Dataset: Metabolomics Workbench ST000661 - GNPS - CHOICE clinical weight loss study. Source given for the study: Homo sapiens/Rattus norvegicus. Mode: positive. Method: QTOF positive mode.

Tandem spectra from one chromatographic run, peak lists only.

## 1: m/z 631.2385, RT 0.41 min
138.9386 / 81
202.9704 / 67
204.9684 / 54
218.9466 / 47
220.9428 / 119
244.9524 / 60
269.0005 / 112
269.0906 / 44
284.9718 / 59
286.9703 / 92
294.8724 / 61
299.1384 / 545
300.9516 / 107
301.1183 / 61
301.9938 / 58
302.9458 / 287
303.0602 / 47
315.1011 / 92
368.9718 / 52
384.9333 / 102
385.0555 / 102
399.1542 / 47
426.1670 / 107
450.9770 / 78
453.1686 / 46
466.9492 / 276
489.0980 / 104
512.2011 / 111
513.2118 / 272
532.9614 / 54
532.9872 / 115
548.9493 / 133
571.2247 / 72
613.2211 / 82
613.2406 / 48
631.2394 / 999

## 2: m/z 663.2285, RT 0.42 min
136.9392 / 507
138.9378 / 376
218.9427 / 513
220.9424 / 336
234.9178 / 162
236.9129 / 154
284.9751 / 111
294.8706 / 91
300.9459 / 642
302.9435 / 528
316.9195 / 464
318.9182 / 665
382.9443 / 82
384.9508 / 81
384.9832 / 118
398.9201 / 145
400.9205 / 253
445.1953 / 187
464.9428 / 174
464.9570 / 137
466.9500 / 539
466.9836 / 81
480.9254 / 248
482.9232 / 703
483.0305 / 77
498.8991 / 393
503.1959 / 101
545.2025 / 151
562.9296 / 421
563.2213 / 124
564.9276 / 999
565.0114 / 89
580.9028 / 424
580.9344 / 78
581.0020 / 72
663.2274 / 251

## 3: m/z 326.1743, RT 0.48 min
59.0532 / 368
238.1184 / 277
267.0958 / 587
280.1623 / 901
309.1321 / 421
309.2323 / 999

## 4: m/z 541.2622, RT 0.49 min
94.9287 / 12
136.9382 / 48
136.9768 / 131
176.8722 / 50
269.0559 / 31
294.9340 / 21
345.0915 / 166
347.0357 / 23
399.0203 / 12
441.1295 / 26
443.0663 / 105
443.1474 / 20
443.1658 / 13
496.9265 / 42
541.2607 / 999

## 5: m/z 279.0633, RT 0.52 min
98.9757 / 177
136.9243 / 49
136.9768 / 70
149.0236 / 527
158.9964 / 218
159.0333 / 40
163.1084 / 44
173.0519 / 139
183.0347 / 46
193.0955 / 50
201.0452 / 999
237.0868 / 159

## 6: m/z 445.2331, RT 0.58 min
59.0637 / 289
59.0694 / 130
121.0998 / 48
195.0313 / 152
377.2637 / 56
384.9731 / 85
427.3235 / 60
445.2319 / 999

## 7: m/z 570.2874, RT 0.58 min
116.9685 / 140
195.0361 / 999
570.2887 / 666

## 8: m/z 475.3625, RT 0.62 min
100.1139 / 64
195.0328 / 29
293.1862 / 51
302.1862 / 35
376.2585 / 694
415.2075 / 318
433.2309 / 29
475.3659 / 999

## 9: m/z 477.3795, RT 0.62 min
60.0821 / 36
102.1300 / 399
193.0965 / 79
195.0362 / 101
253.2094 / 66
376.2598 / 662
477.3752 / 999

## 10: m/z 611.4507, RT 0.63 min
219.1738 / 311
376.2592 / 615
386.1858 / 28
415.2142 / 29
551.2092 / 38
611.4526 / 999

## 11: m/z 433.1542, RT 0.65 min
119.0842 / 66
195.0361 / 21
256.9650 / 49
376.2528 / 118
416.2190 / 186
433.1535 / 999

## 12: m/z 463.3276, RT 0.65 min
88.0819 / 59
195.0333 / 229
376.2567 / 999
407.1029 / 221
421.9221 / 64
444.9897 / 49
463.3248 / 873

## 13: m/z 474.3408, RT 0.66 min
59.0701 / 48
414.2071 / 999
432.2196 / 88

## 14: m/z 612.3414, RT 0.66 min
116.9654 / 48
195.0358 / 477
237.0822 / 999
355.0731 / 84
418.2071 / 76
612.3372 / 326

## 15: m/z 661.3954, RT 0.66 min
201.0538 / 141
286.1444 / 999
347.0309 / 67
376.2641 / 185
541.1342 / 74
601.2522 / 117
661.3952 / 344

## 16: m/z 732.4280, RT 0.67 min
255.1115 / 160
297.1236 / 546
315.1346 / 826
357.1800 / 999
357.3072 / 50
628.2352 / 83
631.1114 / 50
672.2008 / 127
732.4337 / 836

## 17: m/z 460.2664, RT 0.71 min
119.0869 / 352
135.0796 / 169
211.0498 / 26
281.1404 / 120
281.1605 / 45
379.9862 / 70
387.1913 / 35
415.2151 / 593
460.2700 / 999

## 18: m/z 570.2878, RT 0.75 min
116.9686 / 129
195.0363 / 999
570.2880 / 776

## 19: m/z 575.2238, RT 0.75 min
195.0408 / 46
370.0432 / 48
446.0765 / 150
456.1054 / 47
502.1421 / 712
558.2004 / 999
575.2302 / 162

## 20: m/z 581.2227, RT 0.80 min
116.9687 / 127
195.0361 / 999
295.1071 / 43
581.2266 / 716

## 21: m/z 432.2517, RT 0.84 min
116.9697 / 140
175.0157 / 215
195.0361 / 311
196.0406 / 160
227.0476 / 71
237.0822 / 285
238.0861 / 315
275.0678 / 102
304.8673 / 49
331.1320 / 863
359.1297 / 41
373.1321 / 42
387.1923 / 999
390.9687 / 80
390.9902 / 42
391.1672 / 656
396.3112 / 150
414.3018 / 107
415.2116 / 96
432.2538 / 810

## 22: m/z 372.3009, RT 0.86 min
85.0317 / 108
86.0355 / 31
116.9690 / 118
117.9691 / 24
144.1016 / 27
147.1195 / 27
175.0157 / 76
195.0352 / 156
196.0385 / 129
313.2378 / 79
316.1394 / 40
319.2620 / 13
331.0421 / 108
355.1179 / 28
372.3026 / 999

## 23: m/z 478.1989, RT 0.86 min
328.1356 / 74
353.1801 / 77
359.1752 / 77
390.1797 / 40
437.0651 / 85
450.2084 / 302
460.1771 / 131
460.2010 / 197
461.1582 / 87
461.1836 / 547
461.2013 / 131
461.2353 / 175
478.1983 / 999

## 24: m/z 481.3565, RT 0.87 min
83.0529 / 23
195.0379 / 293
270.9530 / 167
420.9901 / 104
421.1239 / 156
425.1079 / 253
425.1275 / 104
481.3512 / 999

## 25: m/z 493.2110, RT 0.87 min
147.0194 / 66
165.0297 / 57
175.0182 / 128
275.0674 / 102
313.1241 / 115
331.1310 / 487
339.0468 / 75
377.0883 / 177
387.1929 / 244
395.1028 / 265
433.0225 / 57
433.1577 / 218
451.1662 / 999
493.2162 / 535

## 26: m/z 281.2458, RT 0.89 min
67.0681 / 407
81.0763 / 89
84.0828 / 364
91.0591 / 189
127.0866 / 112
145.1001 / 598
155.0840 / 247
207.1752 / 214
239.1581 / 461
263.1265 / 161
263.2368 / 242
281.2444 / 999

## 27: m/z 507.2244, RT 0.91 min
195.0352 / 272
275.0729 / 81
321.0227 / 58
331.1285 / 280
339.0374 / 199
387.1891 / 351
395.0981 / 231
405.9538 / 327
444.9896 / 68
446.9632 / 114
451.1635 / 999

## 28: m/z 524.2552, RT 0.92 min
331.1310 / 149
377.0930 / 68
387.1939 / 85
395.1009 / 196
433.1546 / 107
451.1653 / 999
507.2265 / 81
524.2571 / 123

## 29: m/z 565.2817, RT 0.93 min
195.0364 / 270
310.9979 / 58
329.0069 / 132
371.0543 / 999
509.2184 / 68
565.2786 / 358

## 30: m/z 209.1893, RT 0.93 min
69.0731 / 20
77.0493 / 27
83.0507 / 29
83.0899 / 43
95.0914 / 46
97.0665 / 31
107.0896 / 151
111.0834 / 82
119.0884 / 17
125.0682 / 52
125.0984 / 210
135.1196 / 136
149.0244 / 115
153.1266 / 19
153.1371 / 19
167.9665 / 20
191.1803 / 65
209.1920 / 999

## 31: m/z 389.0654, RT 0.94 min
116.9682 / 384
195.0359 / 999
371.0541 / 178
389.0637 / 51

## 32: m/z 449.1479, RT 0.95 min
83.0526 / 42
116.9669 / 118
195.0352 / 45
260.9976 / 69
337.0229 / 573
393.0872 / 999
449.1500 / 477

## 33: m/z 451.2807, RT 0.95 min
117.0095 / 89
135.0213 / 50
147.0199 / 47
165.0307 / 115
175.0153 / 251
227.0457 / 64
231.0749 / 53
275.0677 / 129
313.1230 / 57
321.0268 / 95
331.1304 / 749
339.0401 / 145
377.0941 / 249
387.1925 / 278
395.1027 / 999
433.1548 / 305

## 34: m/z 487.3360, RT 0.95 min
146.8687 / 74
148.8833 / 56
217.0136 / 45
250.9988 / 48
324.9022 / 27
361.2487 / 87
427.0027 / 63
427.0220 / 325
487.3419 / 999

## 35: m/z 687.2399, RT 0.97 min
116.9680 / 86
195.0358 / 999
337.0958 / 60
371.0561 / 63
492.9467 / 73
624.8750 / 82
626.9996 / 185
627.1628 / 62
687.2473 / 895

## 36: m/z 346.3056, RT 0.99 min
59.0640 / 321
59.0718 / 78
70.0766 / 56
72.0837 / 78
99.0977 / 117
112.1075 / 89
113.1093 / 54
115.1226 / 403
124.9646 / 110
124.9737 / 56
140.0160 / 119
142.9784 / 100
143.0054 / 151
154.0265 / 226
168.0091 / 87
168.0507 / 65
171.0151 / 132
172.0922 / 66
172.9870 / 122
174.9855 / 67
180.0093 / 68
184.0010 / 103
194.0244 / 129
198.0199 / 95
212.0360 / 110
212.9846 / 49
214.0539 / 246
240.0292 / 268
242.0104 / 170
256.0253 / 81
258.0408 / 197
284.0202 / 631
285.9979 / 209
302.0302 / 999
328.0067 / 304
346.3026 / 400

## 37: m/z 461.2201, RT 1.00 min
165.0298 / 49
195.0351 / 107
353.1782 / 144
364.3090 / 37
461.2180 / 999

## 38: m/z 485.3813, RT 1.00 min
195.0371 / 658
383.9702 / 923
385.3022 / 231
432.3609 / 735
444.0005 / 248
449.3683 / 999

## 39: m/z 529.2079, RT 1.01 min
217.0205 / 184
335.1227 / 99
409.1745 / 392
417.0761 / 133
473.1192 / 71
473.1457 / 999
529.2103 / 212

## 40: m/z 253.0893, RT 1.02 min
59.0638 / 359
88.9381 / 42
116.9685 / 709
134.9778 / 52
195.0354 / 999
253.0875 / 74
